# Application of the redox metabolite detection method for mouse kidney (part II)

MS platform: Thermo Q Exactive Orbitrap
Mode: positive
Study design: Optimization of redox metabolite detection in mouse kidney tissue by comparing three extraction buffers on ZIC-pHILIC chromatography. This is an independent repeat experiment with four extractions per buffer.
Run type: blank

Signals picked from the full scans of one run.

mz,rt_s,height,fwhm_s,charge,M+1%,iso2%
172.097,153,2.4e6,34,1,10,-
257.152,153,2.1e6,29,-,-,-
196.080,153,1.9e6,34,-,-,-
416.239,153,1.4e6,35,1,25,-
158.081,153,1.1e6,35,-,-,-
394.189,153,1.1e6,32,-,-,-
297.148,153,9.2e5,31,-,-,-
304.248,153,8.9e5,35,-,-,-
244.118,153,8.9e5,32,-,-,-
257.169,153,8.8e5,34,-,-,-
90.091,153,8.3e5,35,-,-,-
242.284,153,8.3e5,34,-,-,-
316.162,153,7.4e5,35,-,-,-
218.139,153,6.8e5,34,-,-,-
364.189,153,6.6e5,34,-,-,-
319.186,153,6.2e5,34,-,-,-
330.202,153,6.0e5,35,-,-,-
104.071,154,3.3e7,18,-,-,-
261.121,154,2.8e6,23,1,14,-
86.060,154,2.3e6,35,-,-,-
124.087,162,3.3e7,4,-,-,-
140.082,162,3.6e6,7,-,-,-
74.096,163,1.4e7,4,-,-,-
88.076,163,3.2e6,6,-,-,-
173.128,163,1.3e6,6,-,-,-
416.239,165,1.4e6,12,1,24,-
104.071,166,3.1e7,7,-,-,-
312.228,166,1.7e7,7,1,16,-
313.176,166,6.9e6,13,1,16,-
261.121,166,3.9e6,7,1,11,-
297.192,166,2.5e6,15,1,13,-
75.100,166,2.3e6,9,-,-,-
135.102,166,2.3e6,40,-,-,-
86.060,166,2.3e6,19,-,-,-
193.095,166,1.3e6,7,-,-,-
193.134,166,1.3e6,16,-,-,-
386.265,166,9.1e5,7,-,-,-
235.080,166,7.4e5,9,-,-,-
216.066,166,6.9e5,40,-,-,-
267.172,166,5.9e5,7,-,-,-
256.165,168,5.1e6,15,1,14,-
262.144,168,3.2e6,12,1,18,-
260.128,168,2.3e6,16,1,23,19
102.128,168,1.2e6,22,-,-,-
238.155,168,1.1e6,22,1,15,-
151.087,168,8.9e5,15,-,-,-
304.248,168,8.5e5,40,-,-,-
448.364,168,8.4e5,18,-,-,-
283.213,168,6.9e5,13,-,-,-
392.218,168,6.8e5,12,-,-,-
286.212,168,6.7e5,18,-,-,-
347.218,168,6.5e5,13,-,-,-
361.233,168,6.4e5,9,-,-,-
358.234,169,4.4e6,10,1,21,-
399.213,169,2.0e6,19,1,28,-
368.425,169,1.8e6,35,1,26,-
444.271,169,9.6e5,15,1,39,-
241.154,169,8.4e5,19,-,-,-
307.202,169,6.4e5,9,-,-,-
111.055,169,6.3e5,26,-,-,-
306.181,171,4.5e6,19,1,18,-
544.458,171,9.8e5,35,1,36,-
242.284,172,8.2e5,23,-,-,-
420.332,175,1.7e6,37,1,28,-
144.982,176,1.1e6,38,-,-,-
104.071,178,3.1e7,10,-,-,-
149.023,178,1.4e6,38,-,-,-
125.107,178,1.0e6,38,-,-,-
246.133,178,7.8e5,35,-,-,-
212.104,178,7.5e5,21,-,-,-
240.170,179,4.7e6,21,1,12,-
420.319,179,7.4e5,40,-,-,-
237.123,181,1.2e6,21,-,-,-
360.362,181,8.4e5,38,-,-,-
270.181,181,8.3e5,31,-,-,-
180.102,181,7.3e5,35,-,-,-
239.139,182,2.2e8,9,1,13,1
284.197,182,1.1e8,22,1,15,1
342.202,182,3.2e7,9,1,18,2
409.245,182,6.4e6,23,1,22,-
477.271,182,4.8e6,6,1,24,-
240.136,182,1.8e6,9,-,-,-
656.253,182,1.8e6,34,-,-,-
183.102,182,1.4e6,10,-,-,-
324.144,182,1.3e6,9,-,-,-
350.196,182,1.2e6,19,1,23,-
246.170,182,1.1e6,18,-,-,-
472.209,182,9.3e5,9,-,-,-
232.118,182,7.8e5,37,-,-,-
221.128,182,7.7e5,10,-,-,-
499.253,182,7.1e5,6,-,-,-
114.091,184,3.1e6,40,1,9,-
86.060,184,2.8e6,21,-,-,-
225.123,184,1.6e6,34,1,14,-
280.154,184,1.2e6,34,-,-,-
173.081,184,1.2e6,15,-,-,-
198.112,184,1.1e6,37,-,-,-
189.123,184,7.8e5,35,-,-,-
311.160,184,6.3e5,22,-,-,-
190.107,185,4.1e7,34,1,8,1
318.155,185,1.7e6,35,1,18,-
212.106,185,1.6e6,28,-,-,-
392.192,185,8.2e5,19,-,-,-
218.139,185,7.3e5,29,-,-,-
363.213,185,6.5e5,32,-,-,-
171.120,185,6.0e5,32,-,-,-
410.185,185,5.9e5,26,-,-,-
212.081,187,7.9e5,32,-,-,-
104.071,188,4.0e7,15,1,5,-
217.107,188,1.1e6,37,-,-,-
90.091,188,9.8e5,40,-,-,-
169.097,188,7.3e5,37,-,-,-
300.144,188,6.7e5,37,-,-,-
297.148,190,1.9e6,31,-,-,-
261.159,190,1.8e6,37,1,24,-
401.195,191,7.2e6,28,1,18,4
394.189,191,2.7e6,19,1,23,-
228.123,191,2.5e6,26,1,12,-
383.185,191,2.3e6,31,1,16,-
158.081,191,1.4e6,38,-,-,-
516.426,191,1.3e6,35,-,-,-
364.190,191,1.2e6,19,1,21,-
215.094,191,1.1e6,38,-,-,-
130.086,191,9.2e5,40,-,-,-
325.175,191,9.1e5,34,-,-,-
356.279,191,8.5e5,38,1,22,-
172.110,191,7.5e5,38,-,-,-
226.107,191,6.9e5,35,-,-,-
536.166,191,6.8e5,37,-,-,-
245.149,191,6.5e5,37,-,-,-
212.095,193,3.2e8,38,1,7,1
171.113,193,9.6e7,38,-,-,-
194.085,193,6.2e7,34,1,7,-
315.158,193,1.1e7,28,-,-,-
194.118,193,9.5e6,40,1,12,-
382.201,193,4.3e6,28,-,-,-
405.173,193,1.6e6,32,-,-,-
213.094,193,1.5e6,37,-,-,-
270.148,193,1.4e6,16,-,-,-
168.069,193,1.3e6,6,-,-,-
147.080,193,1.0e6,40,-,-,-
168.113,193,8.4e5,40,-,-,-
142.086,193,8.4e5,40,-,-,-
216.123,193,6.1e5,38,-,-,-
127.087,194,1.8e6,40,-,-,-
244.118,194,1.1e6,35,-,-,-
433.332,194,6.5e5,40,1,36,-
172.097,196,3.3e6,37,1,10,-
212.084,196,2.4e6,37,-,-,-
250.051,196,1.2e6,40,-,-,-
285.184,196,8.3e5,34,-,-,-
214.091,197,1.4e7,38,-,-,-
172.116,197,8.6e6,40,1,3,-
257.153,197,4.0e6,34,1,10,-
196.080,197,2.6e6,35,-,-,-
130.159,197,1.9e6,40,-,-,-
332.331,197,1.7e6,38,-,-,-
252.137,197,7.0e5,15,-,-,-
383.204,197,6.9e5,31,-,-,-
488.395,197,6.8e5,40,-,-,-
113.035,197,6.5e5,40,-,-,-
379.238,197,6.2e5,19,-,-,-
104.071,198,3.5e7,10,-,-,-
234.077,198,1.2e7,19,-,-,-
445.165,198,3.4e6,37,-,-,-
425.178,198,7.5e5,26,-,-,-
124.087,200,9.1e7,4,-,-,-
83.060,200,5.7e6,6,-,-,-
140.082,200,3.5e6,10,-,-,-
103.087,200,2.6e6,6,-,-,-
126.103,200,1.8e6,9,-,-,-
112.087,200,1.7e6,13,-,-,-
99.055,200,1.4e6,6,-,-,-
142.097,200,1.2e6,7,-,-,-
167.092,200,8.9e5,4,-,-,-
97.076,200,7.5e5,12,-,-,-
138.066,200,7.4e5,7,-,-,-
74.060,200,6.6e5,9,-,-,-
113.071,200,6.5e5,12,-,-,-
124.039,204,1.1e6,6,-,-,-
153.113,204,6.3e5,6,-,-,-
236.073,206,9.2e5,7,-,-,-
104.071,207,3.9e7,16,-,-,-
193.095,207,1.7e6,6,-,-,-
217.107,207,1.0e6,24,-,-,-
235.080,207,9.2e5,9,-,-,-
168.113,207,7.9e5,29,-,-,-
228.123,209,1.6e6,15,-,-,-
394.189,209,1.5e6,13,-,-,-
75.100,209,1.2e6,13,-,-,-
284.197,210,3.5e6,21,1,16,-
332.331,213,1.8e6,41,-,-,-
212.105,213,1.6e6,19,-,-,-
391.284,213,8.0e5,41,-,-,-
420.332,215,1.9e6,40,-,-,-
368.425,215,1.6e6,29,-,-,-
516.426,215,1.3e6,28,-,-,-
360.362,216,8.7e5,38,-,-,-
239.138,224,6.1e6,22,1,14,-
158.096,224,6.9e5,43,-,-,-
104.071,225,4.0e7,10,-,-,-
342.202,225,1.2e6,24,1,18,-
146.980,225,9.5e5,27,-,-,-
427.154,225,7.3e5,28,-,-,-
656.253,227,2.8e6,22,1,28,-
144.982,227,2.1e6,31,-,-,-
318.155,227,1.7e6,41,-,-,-
325.176,227,1.0e6,40,1,23,-
867.340,227,8.1e5,19,-,-,-
550.710,227,8.0e5,15,2,40,-
261.159,229,2.2e6,38,1,17,-
198.112,229,1.1e6,41,-,-,-
226.107,229,5.9e5,40,-,-,-
158.081,231,1.8e6,105,-,-,-
216.123,231,6.4e5,69,-,-,-
169.097,231,6.0e5,43,-,-,-
86.060,232,2.9e6,10,-,-,-
142.086,232,8.0e5,90,-,-,-
171.120,232,6.2e5,40,-,-,-
257.153,234,4.2e6,40,1,12,-
160.097,234,6.2e5,80,-,-,-
212.106,235,2.0e6,18,-,-,-
212.091,237,4.7e6,15,-,-,-
382.201,237,4.5e6,122,-,-,-
194.081,237,7.6e5,15,-,-,-
212.014,238,5.9e5,31,-,-,-
104.071,241,4.5e7,28,-,-,-
86.060,243,3.0e6,9,-,-,-
124.087,246,2.8e7,4,-,-,-
168.069,246,2.5e6,6,-,-,-
98.071,246,2.0e6,9,-,-,-
103.087,246,1.2e6,7,-,-,-
126.103,246,1.1e6,6,-,-,-
140.082,246,7.6e5,6,-,-,-
339.621,247,8.4e5,35,-,-,-
234.077,249,1.9e7,13,1,6,5
194.118,249,1.2e7,90,-,-,-
193.095,249,2.1e6,7,-,-,-
252.137,249,1.2e6,32,-,-,-
274.176,249,9.5e5,31,-,-,-
171.113,250,1.0e8,228,-,-,-
147.080,250,1.1e6,80,-,-,-
159.117,250,1.0e6,264,-,-,-
257.153,252,4.3e6,72,-,-,-
285.184,252,1.1e6,12,-,-,-
284.197,252,1.1e6,10,-,-,-
246.133,252,7.3e5,81,-,-,-
86.060,253,3.2e6,9,-,-,-
212.105,253,2.1e6,7,-,-,-
212.081,253,1.1e6,24,-,-,-
171.120,253,6.6e5,16,-,-,-
356.279,253,6.3e5,178,-,-,-
410.185,253,6.2e5,68,1,29,-
172.116,255,9.2e6,228,-,-,-
172.097,255,4.3e6,19,1,10,-
325.176,255,9.3e5,15,1,21,-
405.206,256,1.6e6,43,-,-,-
104.071,259,4.1e7,7,-,-,-
144.982,259,1.2e6,18,-,-,-
171.105,259,7.3e5,63,-,-,-
656.253,260,4.2e6,27,-,-,-
364.190,260,1.4e6,136,-,-,-
158.096,260,7.0e5,12,-,-,-
657.256,265,1.0e6,27,-,-,-
383.204,265,8.0e5,102,-,-,-
171.120,265,6.3e5,12,-,-,-
212.176,265,6.1e5,21,-,-,-
172.110,266,8.2e5,146,-,-,-
104.071,269,4.4e7,10,-,-,-
86.060,269,3.4e6,19,-,-,-
171.106,269,6.7e5,96,-,-,-
867.341,271,9.6e5,25,-,-,-
638.242,271,6.9e5,24,1,34,-
550.709,272,8.9e5,27,1,42,-
171.107,272,7.3e5,7,-,-,-
104.071,275,4.3e7,9,-,-,-
212.081,275,9.1e5,15,-,-,-
86.060,277,3.1e6,7,-,-,-
113.035,277,7.5e5,118,-,-,-
105.074,285,1.6e6,13,-,-,-
74.097,287,7.8e6,10,-,-,-
171.107,288,6.3e5,29,-,-,-
86.060,290,3.0e6,15,-,-,-
135.102,290,2.1e6,43,-,-,-
88.076,290,6.6e5,24,-,-,-
74.096,294,9.7e6,28,-,-,-
657.256,303,1.0e6,25,-,-,-
638.242,305,8.5e5,25,1,29,-
104.071,308,4.5e7,10,-,-,-
656.253,308,3.4e6,25,-,-,-
86.060,308,3.1e6,16,-,-,-
550.709,308,9.7e5,25,-,-,-
867.341,308,8.8e5,24,-,-,-
158.096,312,7.0e5,96,-,-,-
104.071,313,4.2e7,19,1,0,-
130.159,313,2.2e6,71,-,-,-
212.106,324,1.9e6,35,-,-,-
86.060,325,3.1e6,15,-,-,-
124.087,325,8.9e5,6,-,-,-
135.102,328,2.1e6,25,-,-,-
88.076,336,6.2e5,6,-,-,-
436.342,337,6.2e5,128,1,35,-
86.060,340,2.8e6,18,-,-,-
144.982,346,1.3e6,84,-,-,-
74.096,350,6.1e6,81,-,-,-
130.159,359,2.3e6,59,-,-,-
212.106,359,1.6e6,7,-,-,-
86.060,361,2.8e6,7,-,-,-
146.980,364,8.6e5,99,-,-,-
516.426,365,2.1e6,137,-,-,-
368.425,367,1.9e6,131,-,-,-
104.071,368,3.8e7,13,-,-,-
421.335,368,8.7e5,102,-,-,-
149.023,369,1.1e6,220,1,10,-
353.121,369,7.5e5,147,-,-,-
360.362,371,1.2e6,128,-,-,-
158.096,372,7.3e5,28,-,-,-
544.458,375,1.2e6,137,1,40,-
517.430,375,7.2e5,133,-,-,-
86.060,377,3.0e6,12,-,-,-
574.432,377,6.2e5,165,-,-,-
332.331,380,2.4e6,142,-,-,-
379.238,381,1.2e6,167,-,-,-
124.087,386,2.2e6,6,-,-,-
86.060,389,2.9e6,9,-,-,-
488.395,395,1.6e6,127,-,-,-
333.334,396,7.6e5,105,-,-,-
88.076,396,6.8e5,58,-,-,-
158.096,399,6.3e5,18,-,-,-
391.284,400,1.5e6,143,-,-,-
158.154,400,7.8e5,744,-,-,-
130.159,402,2.2e6,7,-,-,-
212.106,403,1.9e6,25,-,-,-
311.164,408,1.1e6,125,-,-,-
276.196,408,8.9e5,113,-,-,-
88.076,408,6.7e5,12,-,-,-
300.289,408,6.6e5,35,-,-,-
602.463,408,6.0e5,133,-,-,-
420.332,414,3.3e6,158,-,-,-
212.106,414,1.8e6,6,-,-,-
144.982,414,1.6e6,94,-,-,-
492.454,415,1.2e6,47,1,37,-
125.107,415,9.4e5,227,-,-,-
448.400,415,8.2e5,66,-,-,-
447.347,415,6.8e5,111,-,-,-
114.091,417,2.0e6,25,-,-,-
464.423,417,1.5e6,123,-,-,-
86.060,420,3.5e6,10,-,-,-
88.076,420,6.1e5,10,-,-,-
447.396,423,2.5e6,124,-,-,-
272.258,423,9.2e5,32,-,-,-
388.254,423,6.3e5,22,-,-,-
476.307,423,6.0e5,32,1,27,-
86.060,427,4.3e6,6,-,-,-
195.123,427,1.5e6,113,1,13,-
189.123,427,8.2e5,228,-,-,-
239.148,427,7.6e5,41,-,-,-
190.107,433,8.1e7,22,1,9,1
406.176,433,7.2e5,19,-,-,-
401.195,434,1.4e7,192,1,20,4
383.185,434,4.1e6,192,1,17,-
212.011,434,7.4e5,12,-,-,-
86.060,436,5.3e6,9,-,-,-
196.080,436,4.7e6,50,1,8,-
427.154,439,1.6e6,21,1,22,-
404.192,439,6.7e5,32,1,29,-
436.160,439,6.4e5,24,2,34,-
541.704,439,6.2e5,24,1,44,-
194.085,440,1.1e8,50,1,8,-
297.148,440,6.0e6,28,1,13,-
74.096,440,4.5e6,9,-,-,-
405.172,440,3.6e6,43,-,-,-
550.460,440,1.9e6,86,-,-,-
638.242,440,1.9e6,21,1,33,18
212.014,440,1.1e6,13,-,-,-
216.066,440,9.1e5,34,-,-,-
195.084,440,6.0e5,31,-,-,-
245.149,442,1.0e6,153,-,-,-
737.334,442,6.7e5,50,1,30,-
252.137,443,1.8e6,22,1,10,-
212.106,445,3.8e6,15,-,-,-
145.097,445,8.1e5,34,-,-,-
347.181,446,1.1e6,40,1,17,-
88.076,446,7.6e5,22,-,-,-
244.118,448,3.6e6,43,1,14,-
212.109,448,1.6e6,44,-,-,-
212.177,448,1.1e6,21,-,-,-
74.096,449,5.2e6,12,-,-,-
114.091,449,1.8e6,18,-,-,-
121.040,449,6.5e5,55,-,-,-
212.115,453,8.6e5,40,-,-,-
146.980,455,6.5e5,309,-,-,-
447.160,456,1.1e6,55,1,27,-
634.271,456,7.6e5,56,1,27,-
462.144,456,6.1e5,22,-,-,-
104.071,458,1.0e8,44,1,0,-
314.174,458,7.0e5,50,-,-,-
215.103,458,6.5e5,32,-,-,-
315.158,459,5.0e7,59,-,-,-
86.060,459,7.1e6,27,-,-,-
